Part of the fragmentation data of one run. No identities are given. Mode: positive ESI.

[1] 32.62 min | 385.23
**major, > 40 %** 253.07 208.94 207.07 197.07 193.12 180.95
**moderate, 10–40 %** 311.07 271.19 207.47 138.19

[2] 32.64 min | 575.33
**major, > 40 %** 489.16 415.23 312.17 295.16 283.11 269.10 267.18 255.07 211.09 197.09

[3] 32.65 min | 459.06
**major, > 40 %** 441.32 423.17 385.09 311.19 299.11 271.11 255.12 253.12 237.07 197.07

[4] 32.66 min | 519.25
**major, > 40 %** 501.45 487.26 483.34 431.33 313.20 283.00 271.06 269.26 255.11 211.06

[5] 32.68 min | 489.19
**major, > 40 %** 456.20 355.07 341.57 328.94
**moderate, 10–40 %** 457.07 233.07 197.07
**minor, ≤ 10 %** 355.51 341.99 329.37

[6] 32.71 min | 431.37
**major, > 40 %** 397.12 345.32 209.94
**moderate, 10–40 %** 397.34 282.07 270.95 265.32
**minor, ≤ 10 %** 397.57 345.73 210.31

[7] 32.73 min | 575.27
**major, > 40 %** 355.19 327.06 310.13 295.23 293.14 267.19 239.13 211.08 197.08 181.06

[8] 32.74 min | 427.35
**major, > 40 %** 409.25 408.22 393.23 353.10 267.11 237.07 223.05 209.08
**moderate, 10–40 %** 255.13 193.83

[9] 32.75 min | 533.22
**major, > 40 %** 515.28 459.24 359.25 343.17 311.11 271.11 255.08 211.10
**moderate, 10–40 %** 269.03 181.07

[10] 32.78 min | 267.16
**major, > 40 %** 209.39 179.07
**moderate, 10–40 %** 210.03 207.07 190.95
**minor, ≤ 10 %** 210.41 191.35 179.48

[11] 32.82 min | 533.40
**major, > 40 %** 514.36 459.22 403.23 329.19 327.24 269.18 255.08 251.10 237.08 181.13

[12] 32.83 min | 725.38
**major, > 40 %** 527.29 443.28 419.15 409.32 403.12 371.06 340.20 283.22 255.16 251.07

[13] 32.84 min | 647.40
**major, > 40 %** 345.20 341.15
**moderate, 10–40 %** 611.26 517.15 367.11 363.20 325.19 312.17 295.07 197.07

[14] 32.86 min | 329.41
**major, > 40 %** 271.07 255.07 194.82 123.57 97.41
**moderate, 10–40 %** 195.22
**minor, ≤ 10 %** 271.44 123.97 97.79

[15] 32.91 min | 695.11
**major, > 40 %** 562.22 547.30 535.22 491.18 436.10 425.07 339.22 329.20 305.07 271.14

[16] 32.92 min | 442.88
**major, > 40 %** 426.19 425.27 387.09 311.12 295.11 283.09 255.08 209.16 197.16 181.17

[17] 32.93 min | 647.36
**major, > 40 %** 635.59 611.34 573.24 415.24 384.20 341.18 329.24 309.15 267.12 181.17

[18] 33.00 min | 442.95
**major, > 40 %** 425.24 311.11 283.08 255.04 253.06 251.09 239.11 237.08 223.10 209.09

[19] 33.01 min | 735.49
**major, > 40 %** 563.35 547.35 459.23 431.18 423.16 401.07 371.20 343.30 309.05 306.32

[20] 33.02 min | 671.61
**major, > 40 %** 537.32 467.20 437.07 425.07 407.95 355.32 313.20 251.07
**moderate, 10–40 %** 349.20 291.25

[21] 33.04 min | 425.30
**major, > 40 %** 379.20
**moderate, 10–40 %** 408.20 407.09 389.32 379.59 377.20 367.20
**minor, ≤ 10 %** 377.55 327.07

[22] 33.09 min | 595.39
**major, > 40 %** 559.45 461.15 431.20 335.20 332.12 309.19 305.07 285.07 265.20 195.19

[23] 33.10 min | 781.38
**major, > 40 %** 615.45 518.27 493.20 452.32 401.22 342.32 339.19 333.07 313.19 256.07

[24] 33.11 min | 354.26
**major, > 40 %** 331.33
**moderate, 10–40 %** 354.31 331.69 313.21
**minor, ≤ 10 %** 336.04 333.31 332.10 316.70 313.50 123.42

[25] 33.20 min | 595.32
**major, > 40 %** 577.25 537.09 521.17 520.28 351.12 343.17 328.19 270.10 213.16 179.01

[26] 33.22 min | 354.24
**major, > 40 %** 331.31
**moderate, 10–40 %** 354.38 335.29 332.42 331.67 313.30 265.09
**minor, ≤ 10 %** 246.97 223.04 209.07

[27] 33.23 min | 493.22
**major, > 40 %** 475.37 419.10 271.12 197.08
**moderate, 10–40 %** 457.26 456.20 361.15 346.25 345.19 287.13

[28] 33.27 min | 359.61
**major, > 40 %** 359.37
**moderate, 10–40 %** 359.71 331.32
**minor, ≤ 10 %** 332.17 331.65 329.25 318.20 313.29 295.32 177.32

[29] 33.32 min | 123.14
**major, > 40 %** 123.31
**minor, ≤ 10 %** 121.07 95.91 95.60

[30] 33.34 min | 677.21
**major, > 40 %** 602.40 433.21 423.07 415.27 385.26 357.22 323.19 283.14 239.02 209.05

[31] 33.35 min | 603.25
**major, > 40 %** 529.28 415.09 341.21 329.14 266.96 255.01 253.11 251.06 237.19
**moderate, 10–40 %** 283.19

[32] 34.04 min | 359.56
**major, > 40 %** 359.39
**moderate, 10–40 %** 359.73 331.33
**minor, ≤ 10 %** 341.34 332.38 331.67 329.31 323.14 313.24 131.21

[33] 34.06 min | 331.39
**major, > 40 %** 331.63 331.31

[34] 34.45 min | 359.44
**major, > 40 %** 359.36
**moderate, 10–40 %** 359.73
**minor, ≤ 10 %** 341.69 341.22 340.24 332.12 331.35 311.32 295.23 251.40

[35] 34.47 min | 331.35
**major, > 40 %** 331.31
**minor, ≤ 10 %** 313.32 295.20 230.31 111.32

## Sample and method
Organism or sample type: Heteropterys umbellata
Acquired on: Amazon SL (Bruker Daltonics amaZon series)
Setting: Minas Gerais, Brazil
Extract: ethanol-water (4:1)
Material: leaves
Method: LC-MS/MS positive ESI, C18, ion trap
Study: Heteropterys umbellata (Malpighiaceae) plant extracts
